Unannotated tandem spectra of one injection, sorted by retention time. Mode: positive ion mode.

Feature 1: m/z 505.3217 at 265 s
strong (>30%): 89.0657 133.0941 177.1230
medium (5-30%): 87.0500 102.0741 124.0884 131.0784 134.0977 144.0857 166.0998 178.1263 221.1517
weak (<5%): 73.0335 90.0693

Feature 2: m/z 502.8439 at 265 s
strong (>30%): 89.0657 133.0942 177.1229
medium (5-30%): 87.0500 102.0743 124.0884 131.0785 134.0975 144.0857 166.1002 221.1519
weak (<5%): 73.0337 80.0602 155.1086

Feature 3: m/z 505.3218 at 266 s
strong (>30%): 89.0656 133.0941 177.1229
medium (5-30%): 73.0334 87.0500 102.0743 124.0884 131.0785 134.0975 144.0858 166.0998 221.1516
weak (<5%): 80.0600 178.1261

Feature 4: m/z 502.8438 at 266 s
strong (>30%): 89.0657 133.0942 177.1230
medium (5-30%): 73.0333 80.0599 87.0500 102.0739 103.0456 124.0884 131.0787 134.0976 144.0857 166.0999 221.1520

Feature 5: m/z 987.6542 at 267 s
strong (>30%): 89.0657 133.0941 177.1229
medium (5-30%): 87.0499 131.0784 134.0978 175.1073 221.1517 265.1806 987.6543
weak (<5%): 117.0979 178.1263 219.1358 309.2090

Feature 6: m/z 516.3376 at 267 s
strong (>30%): 89.0657 133.0942 177.1230
medium (5-30%): 73.0336 80.0600 87.0499 102.0742 124.0884 131.0784 134.0977 146.1028 155.1086
weak (<5%): 90.0692 111.0800

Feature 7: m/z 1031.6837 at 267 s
strong (>30%): 89.0657 133.0941 177.1230
medium (5-30%): 87.0499 131.0783 134.0977 175.1072 178.1266 219.1360 221.1517 265.1805 309.2093 1031.6819
weak (<5%): 353.2379

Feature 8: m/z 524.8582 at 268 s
strong (>30%): 89.0656 133.0941 177.1229
medium (5-30%): 87.0499 102.0741 124.0883 131.0782 134.0976 144.0857 166.1000 221.1518
weak (<5%): 80.0602 155.1086 523.3042

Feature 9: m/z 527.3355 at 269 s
strong (>30%): 89.0656 133.0941 177.1227
medium (5-30%): 87.0500 102.0739 124.0882 134.0975 144.0855 166.0997 221.1517
weak (<5%): 73.0333 90.0691 131.0781 178.1263

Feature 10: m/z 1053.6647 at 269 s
strong (>30%): 1053.6644
weak (<5%): 89.0658 133.0943 177.1227 535.3188 535.8196 557.3334 557.8346 1049.7119 1050.7142

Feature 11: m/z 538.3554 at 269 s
strong (>30%): 89.0656 133.0940 177.1228
medium (5-30%): 73.0336 80.0600 87.0498 102.0741 124.0883 134.0975 146.1026 155.1084
weak (<5%): 90.0690 111.0797 131.0783

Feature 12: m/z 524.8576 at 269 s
strong (>30%): 89.0656 133.0940 177.1230
medium (5-30%): 73.0335 80.0598 87.0500 102.0740 103.0452 124.0879 131.0783 134.0979 144.0857 166.0996 221.1519

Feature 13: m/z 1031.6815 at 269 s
strong (>30%): 89.0656 133.0940 177.1227
medium (5-30%): 87.0499 131.0782 134.0970 175.1069 219.1362 221.1514 265.1802 1031.6812
weak (<5%): 178.1259 309.2091 353.2367

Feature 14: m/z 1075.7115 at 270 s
strong (>30%): 89.0656 133.0941 177.1228
medium (5-30%): 87.0499 131.0783 134.0976 175.1070 219.1359 221.1517 265.1804 309.2089 1075.7102
weak (<5%): 178.1265 353.2381

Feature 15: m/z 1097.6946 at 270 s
strong (>30%): 1097.6937
medium (5-30%): 557.3331
weak (<5%): 89.0656 133.0940 177.1227 557.8355 558.3366 1093.7406 1094.7432

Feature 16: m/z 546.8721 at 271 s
strong (>30%): 89.0656 133.0941 177.1228
medium (5-30%): 87.0497 102.0740 124.0883 131.0781 134.0977 144.0855 166.0999 221.1516
weak (<5%): 155.1085 178.1261 188.1145

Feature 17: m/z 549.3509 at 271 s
strong (>30%): 89.0656 133.0940 177.1229
medium (5-30%): 87.0500 102.0742 124.0884 131.0783 134.0977 144.0858 166.0999 178.1261 221.1515
weak (<5%): 80.0599 155.1086

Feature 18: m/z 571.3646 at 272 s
strong (>30%): 89.0656 133.0942 177.1229
medium (5-30%): 87.0498 102.0742 124.0884 131.0784 134.0977 144.0857 166.1002 178.1267 188.1143 221.1517
weak (<5%): 155.1085

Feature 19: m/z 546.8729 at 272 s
strong (>30%): 89.0657 133.0942 177.1227
medium (5-30%): 87.0497 102.0742 103.0455 124.0884 131.0782 134.0979 144.0857 146.1024 166.1003 221.1520
weak (<5%): 80.0600

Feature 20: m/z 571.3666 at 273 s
strong (>30%): 89.0659 133.0945 177.1234
medium (5-30%): 87.0501 102.0744 124.0887 131.0787 134.0979 144.0860 166.1003 178.1269 188.1149 221.1524
weak (<5%): 155.1089

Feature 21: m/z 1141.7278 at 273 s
strong (>30%): 1141.7264
medium (5-30%): 579.3499
weak (<5%): 89.0660 133.0945 177.1237 579.8514 580.3524 1137.7745 1138.7750

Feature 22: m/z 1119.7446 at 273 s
strong (>30%): 89.0659 133.0944 177.1233
medium (5-30%): 87.0502 131.0789 134.0980 175.1077 219.1366 221.1522 265.1811 309.2101 353.2390 1119.7427
weak (<5%): 178.1269

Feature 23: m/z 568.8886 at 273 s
strong (>30%): 89.0659 133.0945 177.1234
medium (5-30%): 87.0502 102.0744 124.0887 131.0789 134.0983 144.0861 155.1091 166.1004 221.1524
weak (<5%): 80.0601 146.1032

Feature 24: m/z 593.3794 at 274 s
strong (>30%): 89.0657 133.0941 177.1229
medium (5-30%): 87.0500 102.0741 124.0885 131.0783 134.0975 144.0857 166.1001 178.1264 188.1144 221.1519 343.1861

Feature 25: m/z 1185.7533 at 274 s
strong (>30%): 1185.7531
medium (5-30%): 601.3629
weak (<5%): 89.0656 133.0942 134.0979 177.1232 601.8647 602.3657 602.8677 1181.7993 1182.8011 1183.8071

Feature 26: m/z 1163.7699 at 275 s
strong (>30%): 89.0657 133.0942 177.1230
medium (5-30%): 87.0499 131.0784 134.0978 175.1073 219.1361 221.1519 265.1806 309.2094 353.2383 1163.7686
weak (<5%): 178.1266

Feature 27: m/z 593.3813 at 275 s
strong (>30%): 89.0660 133.0946 177.1235 343.1874
medium (5-30%): 87.0501 102.0745 124.0887 134.0982 144.0862 166.1007 221.1526 344.1910 466.2638 591.3544

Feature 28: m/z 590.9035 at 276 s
strong (>30%): 89.0660 133.0946 177.1236 343.1875
medium (5-30%): 87.0504 102.0746 124.0888 131.0788 144.0862 166.1009 221.1527 344.1910 466.2637 467.2695

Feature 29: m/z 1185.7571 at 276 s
strong (>30%): 1185.7562
weak (<5%): 89.0658 133.0946 177.1238 601.3646 601.8664 602.3674 623.3799 623.8805 1181.8059 1182.8057

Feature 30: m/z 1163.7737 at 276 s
strong (>30%): 89.0660 133.0946 177.1237
medium (5-30%): 87.0503 131.0788 134.0977 175.1079 178.1271 219.1369 221.1523 265.1812 309.2105 1163.7731
weak (<5%): 353.2386

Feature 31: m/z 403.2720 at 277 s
strong (>30%): 73.0339 89.0660 133.0945
medium (5-30%): 80.0602 87.0502 102.0744 124.0887 177.1235
weak (<5%): 71.0546 90.0693 111.0806 131.0786 134.0979 146.1034

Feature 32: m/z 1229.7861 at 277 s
strong (>30%): 1229.7850
medium (5-30%): 623.3789
weak (<5%): 89.0660 133.0947 177.1237 623.8812 624.3823 624.8823 1225.8318 1226.8325 1227.8357

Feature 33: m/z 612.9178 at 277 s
strong (>30%): 89.0659 133.0945 177.1235
medium (5-30%): 87.0501 102.0745 124.0888 131.0788 134.0980 144.0861 155.1091 166.1006 188.1150 221.1526
weak (<5%): 611.3635

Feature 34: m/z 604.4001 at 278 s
strong (>30%): 89.0653 133.0936 177.1221
medium (5-30%): 73.0333 80.0596 87.0495 102.0736 124.0879 131.0776 134.0969 146.1020 155.1079
weak (<5%): 221.1504 601.3602

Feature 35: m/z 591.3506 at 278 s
strong (>30%): 343.1849 344.1879 591.3505
medium (5-30%): 345.1909 466.2597 467.2660
weak (<5%): 468.2704

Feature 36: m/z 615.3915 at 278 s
strong (>30%): 89.0653 133.0936 177.1223
medium (5-30%): 87.0495 102.0736 124.0881 131.0780 134.0975 144.0853 155.1080 166.0991 178.1258 188.1131 221.1508

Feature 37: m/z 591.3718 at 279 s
strong (>30%): 343.1974 344.2003
medium (5-30%): 345.2035 466.2765 467.2829 591.3716
weak (<5%): 468.2876

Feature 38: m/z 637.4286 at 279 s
strong (>30%): 89.0685 133.0984 177.1285
medium (5-30%): 87.0528 102.0773 124.0924 131.0824 134.1021 144.0905 155.1135 166.1053 188.1204 221.1590
weak (<5%): 178.1321

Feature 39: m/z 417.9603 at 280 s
strong (>30%): 73.0359 89.0685 133.0983
medium (5-30%): 80.0625 87.0527 90.0722 102.0773 124.0922 134.1016 177.1284
weak (<5%): 111.0833 115.0859 131.0824 146.1074

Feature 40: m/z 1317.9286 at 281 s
strong (>30%): 1317.9276
medium (5-30%): 667.4518
weak (<5%): 89.0716 133.1031 134.1067 175.1200 177.1350 667.9530 668.4534 1313.9752 1314.9795 1315.9818

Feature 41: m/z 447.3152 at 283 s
strong (>30%): 73.0362 89.0687 102.0777 133.0988
medium (5-30%): 80.0627 87.0528 124.0928 134.1025 146.1079 177.1291
weak (<5%): 90.0723 111.0839 131.0826 155.1139

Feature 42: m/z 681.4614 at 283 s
strong (>30%): 89.0687 133.0989 144.0909 177.1292
medium (5-30%): 87.0531 102.0778 124.0928 131.0832 134.1024 155.1137 166.1060 178.1330 188.1209 221.1593

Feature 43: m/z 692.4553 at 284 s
strong (>30%): 89.0688 133.0987 177.1291 692.4531
medium (5-30%): 80.0628 87.0530 102.0777 124.0927 134.1023 146.1078 155.1138 221.1595 689.4439 689.9467

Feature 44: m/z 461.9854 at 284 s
strong (>30%): 73.0351 89.0675 102.0763 133.0969
medium (5-30%): 80.0618 87.0518 90.0709 124.0910 134.1003 146.1056 177.1263
weak (<5%): 111.0823 131.0811 155.1119

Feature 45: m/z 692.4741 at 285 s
strong (>30%): 89.0675 133.0969 177.1266
medium (5-30%): 73.0351 80.0617 87.0517 102.0763 124.0910 131.0809 134.1007 146.1058 155.1118 221.1562 689.4345

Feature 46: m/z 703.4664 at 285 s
strong (>30%): 89.0675 133.0969 144.0890 177.1266
medium (5-30%): 87.0516 102.0765 124.0908 131.0810 134.1003 155.1116 166.1034 175.1113 188.1183 221.1564

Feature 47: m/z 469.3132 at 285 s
strong (>30%): 89.0675 133.0969 177.1266 345.1730
medium (5-30%): 73.0352 80.0618 87.0518 102.0764 124.0909 144.0887 146.1059 349.2111 393.2423 437.2715

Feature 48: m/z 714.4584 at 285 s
strong (>30%): 133.0969 714.4587
medium (5-30%): 89.0675 102.0761 124.0910 146.1056 155.1120 177.1266 711.4503 711.9508
weak (<5%): 87.0519 131.0815 144.0889 221.1562

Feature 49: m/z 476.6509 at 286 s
strong (>30%): 73.0334 89.0655 102.0739 133.0938
medium (5-30%): 80.0598 87.0496 90.0688 124.0881 134.0972 146.1021 177.1225
weak (<5%): 111.0796 131.0778 155.1080

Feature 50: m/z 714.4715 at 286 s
strong (>30%): 89.0654 133.0939 177.1225
medium (5-30%): 80.0599 87.0498 102.0740 124.0882 131.0780 134.0972 146.1022 155.1081 221.1511 711.4333 711.9339

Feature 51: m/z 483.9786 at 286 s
strong (>30%): 89.0655 133.0938 177.1226
medium (5-30%): 73.0333 80.0598 87.0497 102.0740 124.0881 144.0853 146.1022 349.2031 393.2321 437.2599 481.2892

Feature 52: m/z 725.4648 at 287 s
strong (>30%): 89.0655 133.0939 144.0856 177.1224
medium (5-30%): 87.0497 102.0740 124.0881 131.0784 134.0974 155.1081 166.0996 175.1068 188.1142 221.1508

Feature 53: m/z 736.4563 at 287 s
strong (>30%): 736.4564
medium (5-30%): 89.0655 133.0939 177.1225 733.4478 733.9493
weak (<5%): 102.0740 124.0881 144.0855 146.1025 155.1083 166.0999 221.1511 734.4512

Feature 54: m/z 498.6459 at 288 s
strong (>30%): 89.0640 133.0915 177.1195
medium (5-30%): 73.0322 80.0584 87.0482 102.0721 124.0859 144.0827 146.1000 221.1474 393.2253 437.2538 481.2813

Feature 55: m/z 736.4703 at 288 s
strong (>30%): 89.0639 133.0915 177.1194
medium (5-30%): 87.0481 102.0722 124.0859 134.0950 144.0828 146.1001 155.1058 166.0966 221.1472 733.4342 733.9369

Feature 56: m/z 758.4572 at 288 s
strong (>30%): 758.4575
medium (5-30%): 89.0640 133.0916 177.1195 755.4484
weak (<5%): 134.0950 144.0829 166.0967 188.1112 210.1250 221.1475 755.9504 756.4537 756.9553

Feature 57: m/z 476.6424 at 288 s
strong (>30%): 73.0321 89.0639 102.0723 133.0915 177.1193
medium (5-30%): 80.0582 87.0483 124.0855 134.0947 144.0827 146.1002 166.0951 221.1475
weak (<5%): 90.0678

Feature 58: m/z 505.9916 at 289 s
strong (>30%): 73.0318 89.0635 102.0716 133.0909 177.1187
medium (5-30%): 80.0582 87.0478 124.0854 131.0751 134.0943 146.0992 155.1048
weak (<5%): 90.0670 111.0770

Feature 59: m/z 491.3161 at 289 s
strong (>30%): 89.0635 102.0716 133.0909 177.1189
medium (5-30%): 73.0317 80.0580 87.0479 90.0675 124.0852 134.0941 144.0825 146.0988
weak (<5%): 174.0786 221.1477

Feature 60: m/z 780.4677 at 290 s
strong (>30%): 780.4679
medium (5-30%): 89.0635 133.0909 144.0822 177.1187
weak (<5%): 134.0941 166.0961 188.1098 210.1239 221.1462 232.1381 777.4587 777.9636 778.4649

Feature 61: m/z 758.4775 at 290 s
strong (>30%): 89.0635 133.0909 177.1184
medium (5-30%): 87.0478 102.0716 124.0853 134.0941 144.0825 146.0988 155.1049 166.0957 221.1464 755.4441 755.9460

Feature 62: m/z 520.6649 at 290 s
strong (>30%): 73.0315 89.0631 102.0711 133.0903 177.1177
medium (5-30%): 80.0578 87.0474 124.0848 131.0741 134.0940 144.0813 146.0986 155.1042 221.1451

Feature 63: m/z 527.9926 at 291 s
strong (>30%): 89.0631 133.0903 177.1177
medium (5-30%): 73.0316 80.0577 87.0475 102.0712 124.0847 144.0815 146.0985 221.1453 437.2494 525.9673 526.3026

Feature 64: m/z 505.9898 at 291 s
strong (>30%): 89.0631 102.0712 133.0905 177.1175
medium (5-30%): 73.0315 80.0579 87.0475 124.0847 131.0745 134.0936 144.0824 146.0981 166.0945 221.1463

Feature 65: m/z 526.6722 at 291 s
strong (>30%): 89.0631 133.0904 177.1180
medium (5-30%): 73.0314 80.0579 87.0475 102.0711 124.0849 144.0816 146.0984 221.1450 393.2222 437.2494 481.2775

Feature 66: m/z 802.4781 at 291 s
strong (>30%): 802.4781
medium (5-30%): 89.0631 133.0904 144.0818 166.0953 177.1178
weak (<5%): 124.0849 155.1040 188.1093 210.1236 221.1455 799.4700 799.9736 800.4757

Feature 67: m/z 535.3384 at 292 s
strong (>30%): 89.0627 102.0708 133.0897 177.1170
medium (5-30%): 73.0312 80.0574 87.0472 124.0842 131.0740 134.0932 146.0978 155.1036
weak (<5%): 144.0809 221.1442

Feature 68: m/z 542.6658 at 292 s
strong (>30%): 89.0627 133.0897 177.1171
medium (5-30%): 73.0311 80.0574 102.0708 124.0842 144.0810 146.0979 166.0942 221.1442 421.2476 540.6404 540.9749

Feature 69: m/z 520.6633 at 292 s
strong (>30%): 89.0627 102.0707 133.0896 177.1171
medium (5-30%): 73.0310 80.0573 87.0471 124.0842 131.0740 134.0932 144.0808 146.0982 155.1038 221.1443

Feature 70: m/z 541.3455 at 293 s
strong (>30%): 89.0626 133.0897 177.1170
medium (5-30%): 73.0311 80.0572 87.0472 102.0708 124.0843 144.0807 146.0978 221.1445 393.2203 437.2466 481.2741

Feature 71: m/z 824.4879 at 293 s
strong (>30%): 824.4875
medium (5-30%): 89.0627 133.0897 144.0810 177.1172
weak (<5%): 102.0707 124.0844 155.1033 166.0945 188.1078 221.1443 821.4794 821.9845 822.4920

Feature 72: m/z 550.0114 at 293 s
strong (>30%): 89.0622 102.0701 133.0890 177.1161
medium (5-30%): 73.0309 80.0569 87.0465 124.0837 134.0923 144.0803 146.0972 155.1021 221.1434
weak (<5%): 131.0734

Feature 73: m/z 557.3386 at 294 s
strong (>30%): 89.0623 133.0889 177.1160
medium (5-30%): 73.0308 80.0570 87.0466 102.0702 124.0835 144.0800 146.0970 166.0935 221.1427 555.3130 555.6487

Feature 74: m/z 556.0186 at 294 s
strong (>30%): 89.0621 133.0890 177.1161
medium (5-30%): 73.0307 80.0570 87.0463 102.0701 124.0834 144.0800 146.0968 221.1432 393.2171 437.2445 481.2715

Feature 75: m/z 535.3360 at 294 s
strong (>30%): 89.0622 102.0701 133.0890 177.1161
medium (5-30%): 73.0307 80.0567 87.0460 124.0835 131.0731 134.0924 144.0799 146.0971 155.1031 221.1429

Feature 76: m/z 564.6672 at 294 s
strong (>30%): 89.0622 102.0702 124.0835 133.0890 177.1160
medium (5-30%): 73.0308 80.0569 87.0466 131.0733 134.0924 144.0800 146.0970 155.1025 221.1433

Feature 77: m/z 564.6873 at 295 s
strong (>30%): 89.0622 102.0701 124.0836 133.0890 177.1162
medium (5-30%): 73.0307 80.0569 87.0465 131.0733 134.0925 144.0801 146.0970 155.1022 221.1434

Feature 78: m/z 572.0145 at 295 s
strong (>30%): 89.0622 133.0890 177.1160
medium (5-30%): 73.0307 80.0568 87.0466 102.0702 124.0836 144.0802 146.0970 166.0935 221.1427 569.9888 570.3257

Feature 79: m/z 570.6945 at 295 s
strong (>30%): 89.0623 133.0890 177.1161
medium (5-30%): 73.0308 80.0567 87.0463 102.0701 124.0836 144.0801 146.0967 166.0933 221.1431 437.2452 481.2723

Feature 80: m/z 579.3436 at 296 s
strong (>30%): 89.0622 133.0890 177.1162
medium (5-30%): 73.0308 80.0568 87.0466 102.0702 124.0837 134.0923 144.0800 146.0971 155.1025 166.0937 221.1430

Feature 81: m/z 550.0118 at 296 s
strong (>30%): 89.0622 102.0702 133.0892 177.1158
medium (5-30%): 73.0311 80.0568 87.0469 124.0828 144.0806 146.0968 166.0936 180.1058 303.1778 452.3199

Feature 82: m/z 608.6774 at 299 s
strong (>30%): 89.0568 102.0639 124.0757 133.0808 177.1054 180.0949
medium (5-30%): 73.0264 80.0519 87.0411 131.0653 134.0844 146.0880 155.0930 303.1583

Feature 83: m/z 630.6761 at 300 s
strong (>30%): 89.0568 133.0808 177.1052
medium (5-30%): 87.0410 102.0638 124.0760 144.0713 146.0882 155.0931 166.0836 188.0957 221.1296 628.6536 628.9876

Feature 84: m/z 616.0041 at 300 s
strong (>30%): 89.0568 133.0808 177.1051
medium (5-30%): 73.0262 80.0518 87.0415 102.0641 103.0350 124.0759 144.0712 146.0882 155.0934 166.0835 221.1295

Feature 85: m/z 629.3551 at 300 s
strong (>30%): 89.0567 133.0809 177.1051
medium (5-30%): 73.0263 80.0519 87.0412 102.0639 124.0759 144.0712 146.0880 155.0926 166.0833 221.1295 393.1938

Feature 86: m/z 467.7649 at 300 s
strong (>30%): 73.0263 89.0567 102.0636 133.0807
medium (5-30%): 80.0518 87.0408 124.0757 134.0844 146.0880 177.1054
weak (<5%): 90.0604 117.0861 131.0646 221.1299

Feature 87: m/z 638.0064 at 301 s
strong (>30%): 89.0540 102.0607 124.0720 133.0767 177.0995
medium (5-30%): 73.0240 80.0496 87.0385 131.0614 134.0799 144.0671 146.0835 155.0879 221.1223

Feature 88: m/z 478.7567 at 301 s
strong (>30%): 73.0239 89.0539 102.0606 133.0766
medium (5-30%): 80.0494 87.0390 124.0721 131.0608 134.0802 146.0837 155.0887 177.0997 184.0605
weak (<5%): 111.0658

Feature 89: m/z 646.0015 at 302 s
strong (>30%): 89.0539 133.0766 177.0996
medium (5-30%): 73.0239 80.0494 87.0384 102.0607 124.0721 144.0668 146.0835 155.0883 166.0781 188.0901 221.1229

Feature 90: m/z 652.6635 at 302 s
strong (>30%): 89.0539 133.0766 177.0997
medium (5-30%): 73.0241 80.0495 87.0384 102.0608 124.0721 131.0610 144.0668 146.0836 155.0881 166.0779 221.1225

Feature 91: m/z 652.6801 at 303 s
strong (>30%): 89.0539 102.0606 124.0719 133.0765 177.0993
medium (5-30%): 73.0238 80.0495 87.0383 131.0607 134.0799 144.0666 146.0829 155.0882 221.1230

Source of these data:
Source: Homo sapiens
Instrument: maXis
Preparation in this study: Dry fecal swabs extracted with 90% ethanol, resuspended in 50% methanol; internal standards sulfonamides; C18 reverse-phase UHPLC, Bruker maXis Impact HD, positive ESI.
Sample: extract: 90% ethanol, resuspended in 50% methanol; method: C18 RP-UHPLC, positive ESI, Bruker maXis Impact HD; material: feces (swab extract)
Title: feeding study
Keywords: human, fecal, swab wash test
MassIVE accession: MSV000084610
